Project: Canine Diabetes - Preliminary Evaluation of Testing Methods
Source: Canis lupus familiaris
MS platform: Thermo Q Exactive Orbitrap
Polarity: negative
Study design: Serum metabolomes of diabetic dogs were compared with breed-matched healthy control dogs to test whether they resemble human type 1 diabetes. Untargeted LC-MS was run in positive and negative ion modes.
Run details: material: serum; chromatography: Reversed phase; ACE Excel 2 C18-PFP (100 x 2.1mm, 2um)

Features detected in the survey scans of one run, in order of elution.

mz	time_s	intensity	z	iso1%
108.020	3	4.2e5	-	-
123.031	3	4.1e5	-	-
143.036	3	3.5e5	-	-
128.010	3	3.4e5	-	-
134.011	3	3.3e5	-	-
126.031	3	2.9e5	-	-
122.047	3	2.9e5	-	-
103.017	3	2.8e5	-	-
119.025	3	2.5e5	-	-
149.058	3	2.2e5	-	-
124.015	3	1.7e5	-	-
138.042	3	1.5e5	-	-
89.014	3	8.8e4	-	-
126.905	3	5.1e4	-	-
121.016	4	4.5e5	-	-
165.906	4	4.3e5	-	-
90.009	4	4.0e5	-	-
119.036	4	3.9e5	-	-
135.031	4	3.9e5	-	-
159.042	4	3.9e5	-	-
110.036	4	3.8e5	-	-
175.037	4	3.8e5	-	-
133.052	4	2.9e5	-	-
134.036	4	2.9e5	-	-
94.004	4	2.7e5	-	-
134.047	4	2.6e5	-	-
200.044	4	2.6e5	-	-
158.047	4	2.3e5	-	-
124.052	4	2.1e5	-	-
199.049	4	2.0e5	-	-
179.057	4	1.8e5	-	-
203.937	4	1.8e5	-	-
83.036	4	1.8e5	-	-
104.025	4	1.8e5	-	-
188.033	4	1.6e5	-	-
159.068	4	1.6e5	-	-
202.048	4	1.5e5	-	-
187.038	4	1.2e5	-	-
186.053	4	1.2e5	-	-
78.918	4	1.2e5	-	-
194.030	4	1.1e5	-	-
96.020	4	1.1e5	-	-
201.064	4	1.1e5	-	-
212.044	4	1.1e5	-	-
203.032	4	1.1e5	-	-
225.063	4	1.0e5	-	-
162.054	4	1.0e5	-	-
198.053	4	9.9e4	-	-
200.033	4	9.2e4	-	-
110.047	4	8.5e4	-	-
183.042	4	8.2e4	-	-
133.041	4	8.0e4	-	-
214.060	4	7.6e4	-	-
201.053	4	7.2e4	-	-
148.063	4	6.8e4	-	-
226.059	4	6.8e4	-	-
211.048	4	6.4e4	-	-
227.043	4	6.3e4	-	-
216.064	4	5.7e4	-	-
200.069	4	4.6e4	-	-
384.935	4	4.2e5	-	-
165.041	4	2.3e5	-	-
163.063	4	2.3e5	-	-
149.994	4	2.3e5	-	-
148.052	4	2.2e5	-	-
84.951	4	2.2e5	-	-
452.923	4	2.2e5	-	-
802.560	4	2.0e5	-	-
123.902	4	1.7e5	-	-
171.068	4	1.7e5	-	-
114.990	4	1.6e5	-	-
123.056	4	1.4e5	-	-
82.041	4	1.3e5	-	-
125.900	4	1.3e5	-	-
126.936	4	1.2e5	-	-
186.079	4	1.2e5	-	-
138.067	4	1.2e5	-	-
91.030	4	1.1e5	-	-
198.079	4	8.6e4	-	-
177.078	4	7.6e4	-	-
82.029	4	7.3e4	-	-
162.067	4	6.6e4	-	-
277.011	4	5.9e4	-	-
162.982	4	5.8e4	-	-
146.923	4	4.2e5	-	-
134.895	4	3.5e5	-	-
109.986	4	3.4e5	-	-
394.891	4	3.4e5	-	-
163.898	4	2.7e5	-	-
118.927	4	2.6e5	-	-
99.925	4	2.3e5	-	-
129.976	4	1.8e5	-	-
194.924	4	1.7e5	-	-
260.916	4	1.7e5	-	-
216.854	4	1.7e5	-	-
148.919	4	1.6e5	-	-
328.904	4	1.6e5	-	-
396.891	4	1.4e5	-	-
102.933	4	7.4e4	-	-
262.912	4	6.2e4	-	-
